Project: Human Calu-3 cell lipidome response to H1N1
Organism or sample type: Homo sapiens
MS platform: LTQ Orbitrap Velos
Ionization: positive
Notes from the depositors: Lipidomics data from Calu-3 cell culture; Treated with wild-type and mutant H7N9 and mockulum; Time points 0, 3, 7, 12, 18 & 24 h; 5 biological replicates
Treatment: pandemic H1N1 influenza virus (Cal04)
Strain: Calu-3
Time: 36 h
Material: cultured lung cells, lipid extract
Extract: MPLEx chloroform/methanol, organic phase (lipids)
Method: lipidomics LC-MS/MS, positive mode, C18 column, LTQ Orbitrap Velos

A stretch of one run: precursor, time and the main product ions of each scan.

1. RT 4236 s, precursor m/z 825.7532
    271.3372 / 25
    375.4615 / 13
    411.3801 / 13
    441.8376 / 13
    489.2813 / 25
    495.9431 / 17
    509.6112 / 34
    524.5850 / 16
    543.4537 / 28
    549.4683 / 19
    551.2394 / 16
    571.4262 / 17
    585.5298 / 17
    625.7911 / 39
    727.6837 / 24
    751.4568 / 14
    766.7747 / 36
    807.6726 / 100

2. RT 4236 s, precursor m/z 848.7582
    95.0844 / 21
    97.1000 / 7
    109.0997 / 17
    121.0998 / 9
    123.1152 / 12
    135.1147 / 10
    137.1305 / 9
    237.2183 / 5
    239.2335 / 13
    263.2335 / 8
    265.2486 / 8
    313.2697 / 10
    547.4633 / 8
    549.4797 / 57
    551.4949 / 46
    575.4951 / 100
    577.5104 / 49
    603.5267 / 13

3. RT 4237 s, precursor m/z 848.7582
    263.2399 / 2
    313.3378 / 2
    521.5148 / 1
    523.5557 / 6
    547.5720 / 7
    549.5396 / 61
    551.5200 / 64
    552.1240 / 4
    575.5370 / 100
    577.5283 / 67
    578.2987 / 2
    579.7239 / 2
    603.6190 / 12
    605.6484 / 1
    813.8737 / 3
    831.8682 / 19

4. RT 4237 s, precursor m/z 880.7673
    184.0123 / 12
    572.5460 / 4
    575.7318 / 5
    576.5966 / 6
    577.6010 / 8
    578.6606 / 9
    579.6030 / 7
    597.5355 / 42
    598.5325 / 100
    599.5208 / 96
    600.5537 / 61
    601.6014 / 49
    602.6488 / 8
    623.6351 / 19
    624.6197 / 65
    625.5753 / 64
    626.6093 / 24
    627.6639 / 18

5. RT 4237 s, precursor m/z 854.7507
    124.9977 / 2
    184.0706 / 100
    185.0741 / 11
    551.4915 / 1
    577.5065 / 2
    599.4901 / 3

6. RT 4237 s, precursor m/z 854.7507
    184.1030 / 55
    521.5028 / 18
    552.1318 / 18
    555.7270 / 17
    572.6700 / 89
    573.3461 / 97
    574.5778 / 100
    575.7354 / 36
    576.7179 / 19
    590.5625 / 20
    598.5126 / 96
    599.5468 / 94
    600.6237 / 45
    601.7136 / 44
    627.6079 / 26
    819.7238 / 15
    840.1787 / 23
    854.7565 / 96

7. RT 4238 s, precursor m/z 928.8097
    599.5717 / 3
    600.5736 / 3
    601.5942 / 7
    602.6069 / 9
    603.6265 / 13
    604.6124 / 12
    605.6263 / 11
    627.6208 / 7
    628.6266 / 24
    629.6108 / 29
    630.6322 / 11
    631.6194 / 11
    647.6489 / 2
    673.7003 / 2
    893.8407 / 10
    911.0573 / 19
    911.8547 / 100
    912.4838 / 3

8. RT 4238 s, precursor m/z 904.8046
    95.0847 / 9
    97.0999 / 3
    109.0998 / 7
    121.1003 / 4
    123.1157 / 3
    135.1149 / 3
    184.0706 / 100
    265.2479 / 5
    578.5109 / 4
    601.5095 / 13
    602.5074 / 6
    603.5226 / 17
    604.5208 / 23
    605.5283 / 16
    606.5367 / 11
    607.5346 / 7
    623.4935 / 15
    625.5065 / 7

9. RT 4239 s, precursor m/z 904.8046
    595.6312 / 1
    597.4514 / 5
    599.6355 / 7
    601.5301 / 10
    602.5114 / 2
    603.5706 / 8
    604.5219 / 6
    605.5740 / 5
    606.5623 / 2
    621.6274 / 2
    623.5370 / 100
    625.5399 / 42
    647.5869 / 2
    649.5270 / 7
    651.5875 / 4
    845.7690 / 1
    887.1619 / 2
    887.8167 / 8

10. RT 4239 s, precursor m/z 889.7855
    95.0843 / 41
    97.1000 / 23
    109.0998 / 23
    121.0996 / 15
    123.1154 / 16
    135.1148 / 16
    149.1289 / 11
    184.0705 / 22
    265.2470 / 20
    311.2328 / 10
    589.5103 / 49
    590.5135 / 100
    592.5253 / 20
    601.4943 / 14
    602.5195 / 10
    603.5217 / 26
    604.5271 / 46
    618.5438 / 13

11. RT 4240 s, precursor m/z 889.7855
    537.5226 / 100
    551.5123 / 25
    561.5773 / 54
    565.6371 / 29
    573.6129 / 25
    576.5435 / 18
    577.5270 / 83
    589.5853 / 39
    590.5715 / 87
    602.7043 / 59
    604.5841 / 69
    616.5540 / 24
    633.6144 / 14
    635.6693 / 22
    647.5633 / 26
    681.6340 / 15
    872.0350 / 19
    872.8840 / 79

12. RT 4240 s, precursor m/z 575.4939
    93.0687 / 15
    95.0844 / 90
    97.1000 / 28
    107.0842 / 16
    109.0998 / 61
    111.1154 / 10
    121.0996 / 37
    123.1152 / 37
    133.0993 / 10
    135.1149 / 33
    137.1306 / 18
    149.1303 / 17
    151.1460 / 8
    161.1303 / 8
    163.1459 / 11
    239.2333 / 10
    263.2332 / 22
    575.4952 / 100

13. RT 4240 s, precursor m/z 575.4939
    135.0155 / 15
    149.1074 / 17
    163.0727 / 16
    175.2125 / 8
    219.1435 / 9
    237.1431 / 33
    239.2251 / 25
    245.2786 / 33
    247.2199 / 11
    263.1964 / 61
    265.2341 / 44
    301.1942 / 8
    311.2142 / 17
    313.3409 / 76
    319.2541 / 100
    321.2710 / 11
    339.3005 / 65
    501.4868 / 22

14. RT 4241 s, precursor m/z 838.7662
    257.2432 / 51
    279.3407 / 27
    289.3491 / 24
    313.3798 / 33
    315.2446 / 54
    347.0167 / 26
    502.5963 / 75
    509.5453 / 61
    527.5353 / 49
    538.5799 / 46
    545.5427 / 31
    557.6564 / 83
    573.7437 / 34
    576.8420 / 28
    583.6143 / 100
    597.6077 / 38
    779.7754 / 51
    787.5403 / 22

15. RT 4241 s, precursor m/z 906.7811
    95.0844 / 4
    124.9978 / 3
    184.0706 / 100
    265.2490 / 3
    578.5129 / 3
    599.4926 / 3
    600.4943 / 3
    601.5107 / 18
    602.5131 / 19
    603.5261 / 9
    604.5292 / 11
    623.4918 / 24
    624.4949 / 30
    625.5077 / 10
    626.5099 / 12
    628.5259 / 3
    649.5056 / 4
    650.5083 / 4

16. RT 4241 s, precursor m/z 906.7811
    597.5649 / 7
    598.6693 / 5
    599.6154 / 16
    600.6066 / 11
    601.5702 / 8
    602.5959 / 6
    603.7053 / 5
    604.6559 / 4
    621.5642 / 4
    622.6079 / 4
    623.5895 / 100
    624.5946 / 85
    625.5939 / 52
    626.5981 / 38
    627.5616 / 5
    649.5831 / 15
    650.6168 / 16
    651.6526 / 5

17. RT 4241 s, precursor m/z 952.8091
    91.0531 / 36
    93.0686 / 46
    95.0843 / 100
    97.0999 / 32
    105.0685 / 32
    107.0841 / 34
    109.0997 / 62
    111.1154 / 16
    117.0683 / 20
    119.0838 / 33
    121.0995 / 64
    123.1151 / 29
    131.0835 / 26
    133.0993 / 31
    135.1149 / 50
    145.0990 / 15
    147.1147 / 16
    149.1302 / 19

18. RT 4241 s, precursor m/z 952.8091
    574.3537 / 10
    603.6648 / 22
    604.7006 / 35
    605.5848 / 43
    627.5703 / 16
    629.5896 / 15
    630.5618 / 11
    631.7290 / 22
    633.8560 / 12
    651.7277 / 12
    652.7623 / 9
    653.5587 / 15
    655.4867 / 10
    892.8009 / 11
    895.8352 / 13
    925.3309 / 9
    933.9791 / 11
    935.9309 / 100

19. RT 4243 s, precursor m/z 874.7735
    263.1492 / 1
    289.1239 / 1
    313.2723 / 3
    547.5276 / 2
    549.4912 / 10
    551.5311 / 15
    573.5391 / 16
    575.5457 / 91
    577.5419 / 87
    578.3527 / 3
    579.5659 / 5
    601.5325 / 100
    603.5630 / 30
    605.6071 / 2
    629.6560 / 5
    839.8484 / 16
    857.7380 / 92
    858.7158 / 1

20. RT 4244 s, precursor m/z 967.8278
    494.4122 / 15
    563.6616 / 18
    577.4824 / 18
    657.5410 / 13
    661.5270 / 16
    683.4311 / 16
    684.5866 / 19
    685.3571 / 16
    715.5631 / 18
    784.6416 / 15
    828.1753 / 27
    907.8940 / 25
    910.4896 / 36
    911.8242 / 14
    937.1675 / 19
    949.1298 / 100
    950.0477 / 90
    951.0105 / 31

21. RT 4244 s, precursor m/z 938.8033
    91.0530 / 46
    93.0687 / 39
    95.0843 / 100
    97.0999 / 37
    105.0685 / 38
    109.0997 / 74
    119.0840 / 50
    121.0995 / 70
    131.0838 / 52
    133.0993 / 45
    135.1149 / 56
    203.1762 / 46
    339.2844 / 46
    591.5257 / 96
    617.5411 / 91
    625.5096 / 44
    639.5250 / 74
    651.5245 / 38

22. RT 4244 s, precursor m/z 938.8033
    360.2354 / 3
    608.5730 / 2
    609.4525 / 2
    611.5626 / 2
    612.5536 / 2
    617.6936 / 2
    633.5903 / 5
    634.7608 / 2
    681.7322 / 2
    857.8206 / 2
    895.2180 / 2
    896.0811 / 1
    897.0428 / 1
    920.0702 / 8
    920.9175 / 4
    921.8835 / 6
    923.8212 / 2
    938.8119 / 100

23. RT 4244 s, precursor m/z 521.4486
    93.0687 / 12
    95.0843 / 99
    97.0999 / 50
    107.0840 / 17
    109.0997 / 79
    111.1153 / 20
    121.0995 / 46
    123.1151 / 37
    135.1149 / 43
    137.1302 / 14
    149.1304 / 16
    163.1455 / 9
    183.1716 / 12
    211.2022 / 14
    219.2076 / 9
    237.2184 / 10
    265.2492 / 11
    521.4470 / 100

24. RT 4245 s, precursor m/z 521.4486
    121.0807 / 32
    135.1232 / 87
    165.1278 / 20
    183.1754 / 28
    191.2331 / 37
    209.1799 / 92
    211.1742 / 16
    233.2509 / 17
    237.2360 / 65
    269.0587 / 18
    285.2322 / 100
    303.8427 / 15
    313.3539 / 99
    321.2639 / 24
    389.4437 / 32
    460.9630 / 25
    491.6909 / 15
    492.9846 / 19

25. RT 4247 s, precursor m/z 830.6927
    184.0648 / 100
    302.3164 / 14
    327.0109 / 5
    390.3087 / 7
    485.6852 / 18
    531.6128 / 11
    549.6422 / 6
    552.6001 / 10
    566.2036 / 11
    578.3606 / 19
    579.2003 / 13
    621.3470 / 6
    646.7825 / 8
    689.8813 / 8
    731.6982 / 17
    769.9111 / 6
    812.7300 / 14
    824.3555 / 6

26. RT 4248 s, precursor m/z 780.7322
    264.2479 / 9
    352.2565 / 8
    369.2560 / 9
    387.2259 / 14
    390.4687 / 15
    392.3591 / 17
    399.8589 / 10
    520.0283 / 11
    527.5410 / 15
    528.7783 / 8
    536.0614 / 7
    537.8136 / 5
    600.7273 / 27
    619.3206 / 9
    701.3687 / 13
    722.6292 / 26
    761.7394 / 33
    763.6957 / 100

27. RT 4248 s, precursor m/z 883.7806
    95.0843 / 13
    97.0999 / 6
    109.0998 / 10
    121.0995 / 6
    123.1152 / 6
    135.1150 / 7
    184.0706 / 100
    185.0742 / 11
    261.2177 / 5
    289.2486 / 11
    313.2691 / 7
    315.2640 / 5
    527.4746 / 6
    545.4838 / 5
    553.4901 / 9
    571.5003 / 8
    599.4940 / 11
    627.5250 / 18

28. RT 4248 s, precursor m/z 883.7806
    313.2907 / 6
    525.5731 / 11
    527.5647 / 12
    543.5381 / 7
    553.6071 / 10
    571.6989 / 7
    577.5870 / 12
    581.6343 / 7
    599.5652 / 68
    601.6023 / 75
    603.6531 / 10
    627.6000 / 100
    629.7413 / 10
    771.6843 / 7
    785.7852 / 12
    799.7577 / 7
    865.8398 / 81
    883.7886 / 72

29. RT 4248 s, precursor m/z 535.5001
    93.0687 / 7
    95.0843 / 52
    97.0999 / 100
    107.0843 / 8
    109.0997 / 30
    111.0790 / 2
    111.1152 / 32
    121.0994 / 16
    123.1151 / 16
    125.1311 / 3
    135.1147 / 16
    137.1307 / 6
    149.1305 / 7
    211.2025 / 3
    434.4632 / 5
    435.4460 / 10
    436.4545 / 4
    516.5408 / 2

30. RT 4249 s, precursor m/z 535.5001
    123.1107 / 11
    135.1250 / 14
    137.1284 / 8
    141.1044 / 8
    149.1951 / 18
    151.1212 / 7
    163.1253 / 15
    165.2049 / 9
    177.2215 / 14
    191.2290 / 9
    205.1814 / 7
    211.2659 / 7
    225.2202 / 11
    237.1656 / 7
    269.2572 / 8
    281.2485 / 26
    289.3264 / 47
    307.2755 / 100
